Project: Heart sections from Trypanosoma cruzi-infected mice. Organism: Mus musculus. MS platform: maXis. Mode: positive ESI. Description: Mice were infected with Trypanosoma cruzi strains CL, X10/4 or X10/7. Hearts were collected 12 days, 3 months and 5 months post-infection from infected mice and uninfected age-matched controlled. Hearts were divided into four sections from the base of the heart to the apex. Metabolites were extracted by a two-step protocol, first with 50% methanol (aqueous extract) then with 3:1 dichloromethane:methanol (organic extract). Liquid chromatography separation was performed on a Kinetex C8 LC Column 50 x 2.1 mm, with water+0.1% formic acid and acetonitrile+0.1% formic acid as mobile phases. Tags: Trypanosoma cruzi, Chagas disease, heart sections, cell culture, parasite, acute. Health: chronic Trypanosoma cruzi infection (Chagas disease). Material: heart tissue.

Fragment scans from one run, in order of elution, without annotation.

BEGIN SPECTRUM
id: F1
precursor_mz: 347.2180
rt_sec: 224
Mass	I
81.070	0.06
83.085	0.13
86.097	0.07
91.052	0.17
95.085	0.06
97.070	0.07
105.043	0.11
105.068	0.10
117.066	0.10
120.065	0.06
130.075	0.06
131.084	0.09
133.102	0.07
134.072	0.07
135.083	0.08
141.066	0.11
143.090	0.12
145.103	0.13
155.947	0.06
158.120	0.06
159.079	0.05
159.121	0.12
163.149	0.06
171.095	0.07
172.081	0.08
175.147	0.06
179.084	0.07
180.035	0.06
189.133	0.06
195.091	0.06
195.122	0.06
205.052	0.06
232.952	0.07
269.172	0.06
330.025	0.06
347.218	1.00
END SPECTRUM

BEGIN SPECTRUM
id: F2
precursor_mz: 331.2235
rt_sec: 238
Mass	I
81.067	0.11
91.056	0.24
93.068	0.14
105.045	0.25
107.080	0.16
109.064	0.14
110.074	0.15
110.995	0.22
119.083	0.16
123.075	0.14
124.091	0.15
127.052	0.13
131.070	0.12
131.081	0.13
132.090	0.16
133.100	0.18
142.077	0.14
144.056	0.14
145.105	0.17
148.083	0.17
155.087	0.23
173.005	0.14
177.163	0.12
185.940	0.14
187.166	0.14
207.131	0.17
213.129	0.14
223.991	0.12
224.066	0.13
225.167	0.15
227.898	0.15
242.006	0.15
274.036	0.12
291.890	0.12
299.090	0.21
331.222	1.00
END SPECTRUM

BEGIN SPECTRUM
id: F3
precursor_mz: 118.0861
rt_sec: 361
Mass	I
94.944	0.05
118.086	1.00
END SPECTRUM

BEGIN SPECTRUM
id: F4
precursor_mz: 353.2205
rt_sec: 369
Mass	I
81.032	0.09
86.094	0.13
124.085	0.14
147.058	0.10
148.086	1.00
149.091	0.09
157.065	0.08
162.994	0.07
172.091	0.15
181.082	0.09
189.095	0.09
204.899	0.07
208.911	0.08
214.118	0.05
214.943	0.11
230.140	0.23
231.014	0.17
235.090	0.05
243.083	0.05
270.055	0.06
295.161	0.09
339.330	0.13
END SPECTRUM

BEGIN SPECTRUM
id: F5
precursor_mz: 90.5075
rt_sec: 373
Mass	I
76.492	0.41
77.495	0.53
79.001	0.42
84.944	0.41
88.006	1.00
END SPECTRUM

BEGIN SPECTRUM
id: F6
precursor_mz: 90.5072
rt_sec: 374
Mass	I
77.492	0.43
78.999	0.33
88.006	1.00
89.000	0.66
END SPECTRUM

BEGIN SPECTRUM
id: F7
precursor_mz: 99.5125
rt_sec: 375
Mass	I
88.004	0.58
88.997	0.18
93.002	0.15
93.958	0.24
97.009	1.00
97.111	0.12
98.006	0.18
END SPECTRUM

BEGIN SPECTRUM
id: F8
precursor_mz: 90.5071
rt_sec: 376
Mass	I
81.493	0.95
85.501	0.97
86.940	0.46
88.003	1.00
END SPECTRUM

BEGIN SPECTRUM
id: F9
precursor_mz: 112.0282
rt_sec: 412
Mass	I
78.999	0.13
84.010	0.09
87.992	0.06
90.946	1.00
90.968	0.07
96.097	0.10
97.007	0.24
98.007	0.33
98.950	0.08
100.945	0.40
100.990	0.12
104.949	0.11
106.016	0.12
106.962	0.09
107.015	0.11
108.958	0.33
END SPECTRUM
